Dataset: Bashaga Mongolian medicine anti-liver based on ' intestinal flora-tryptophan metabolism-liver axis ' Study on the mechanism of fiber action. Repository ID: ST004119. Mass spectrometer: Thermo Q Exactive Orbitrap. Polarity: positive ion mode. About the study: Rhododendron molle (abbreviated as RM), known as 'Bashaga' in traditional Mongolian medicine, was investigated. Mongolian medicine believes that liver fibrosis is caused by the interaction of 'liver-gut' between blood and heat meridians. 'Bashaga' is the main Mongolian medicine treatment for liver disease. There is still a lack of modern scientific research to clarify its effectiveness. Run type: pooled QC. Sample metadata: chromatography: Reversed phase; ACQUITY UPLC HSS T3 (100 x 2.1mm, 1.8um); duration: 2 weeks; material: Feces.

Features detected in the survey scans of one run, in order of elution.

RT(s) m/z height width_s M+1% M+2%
667 175.148 1.5e6 11 - -
667 257.226 1.2e6 8 - -
667 231.211 1.1e6 8 - -
667 109.102 5.8e5 15 - -
667 161.133 5.8e5 11 - -
667 243.211 4.8e5 8 - -
667 261.221 4.6e5 17 - -
667 271.242 3.9e5 11 - -
667 201.233 3.6e5 75 - -
667 111.067 3.1e5 47 - -
667 165.114 2.5e5 30 - -
669 483.309 2.2e6 8 34 -
669 413.324 1.3e6 8 - -
669 429.337 9.2e5 11 - -
669 408.369 8.3e5 8 - -
669 527.360 6.2e5 8 - -
669 461.326 3.6e5 25 - -
669 288.217 2.8e5 53 - -
669 130.150 1.4e5 21 - -
672 110.522 1.5e6 19 - -
672 371.102 1.5e6 6 - -
672 445.332 1.4e6 9 - -
672 554.176 1.1e6 6 - -
672 431.352 4.6e5 11 - -
672 415.394 4.2e5 11 - -
672 485.325 3.6e5 11 - -
674 130.155 8.6e5 30 - -
674 165.091 7.2e5 9 - -
674 279.159 2.6e5 34 - -
674 316.183 2.6e5 30 - -
674 200.313 2.0e5 9 - -
676 383.342 1.4e6 19 - -
676 395.221 1.1e6 9 - -
676 576.471 8.5e5 9 - -
676 573.452 7.5e5 28 - -
676 644.459 5.5e5 47 - -
676 230.140 5.4e5 87 - -
676 635.486 4.8e5 19 58 -
676 571.473 4.5e5 15 - -
676 309.243 4.0e5 11 - -
676 431.389 3.6e5 23 - -
676 295.227 3.2e5 30 - -
676 357.279 3.0e5 43 - -
676 293.211 3.0e5 13 - -
676 425.304 2.8e5 13 - -
676 587.429 2.7e5 11 - -
676 591.497 2.4e5 11 - -
676 655.480 2.3e5 6 - -
676 547.398 2.3e5 13 - -
676 162.907 2.2e5 34 - -
676 200.267 1.8e5 11 - -
676 426.234 1.7e5 17 - -
678 354.337 1.5e6 6 - -
678 677.499 1.3e6 9 - -
678 330.264 7.2e5 49 - -
678 274.274 6.4e5 105 - -
678 603.498 6.1e5 47 52 -
678 542.318 5.2e5 100 - -
678 604.527 5.1e5 11 - -
678 589.446 4.7e5 13 - -
678 214.217 4.4e5 87 - -
678 571.398 3.3e5 30 - -
678 470.276 3.2e5 9 - -
678 311.258 3.1e5 41 - -
678 642.442 3.0e5 38 - -
678 685.501 2.8e5 11 - -
678 385.292 2.7e5 9 - -
678 513.356 2.7e5 30 - -
678 389.249 2.6e5 13 - -
678 360.228 2.6e5 32 - -
678 617.279 2.5e5 34 - -
678 568.567 2.4e5 19 - -
678 640.515 2.2e5 34 - -
678 130.167 2.2e5 11 - -
678 864.625 2.2e5 9 - -
678 355.246 2.0e5 26 - -
680 201.236 8.7e5 19 - -
680 297.243 5.3e5 11 - -
680 174.128 2.3e5 43 - -
680 514.323 2.2e5 64 - -
682 421.368 1.7e6 9 - -
682 327.268 6.6e5 9 - -
682 112.520 6.6e5 11 - -
684 413.342 2.2e6 11 - -
684 691.548 2.2e6 15 47 -
684 313.253 1.4e6 9 - -
684 453.334 1.4e6 11 28 -
684 391.336 1.4e6 9 - -
684 219.175 1.4e6 15 - -
684 384.347 1.3e6 19 29 -
684 560.502 1.2e6 9 - -
684 177.164 1.1e6 11 - -
684 259.206 1.1e6 9 - -
684 689.496 1.0e6 11 35 -
684 584.422 9.4e5 23 40 -
684 175.148 8.5e5 9 - -
684 618.478 8.3e5 11 - -
684 601.446 5.9e5 13 - -
684 514.484 5.7e5 13 - -
684 465.166 3.5e5 28 - -
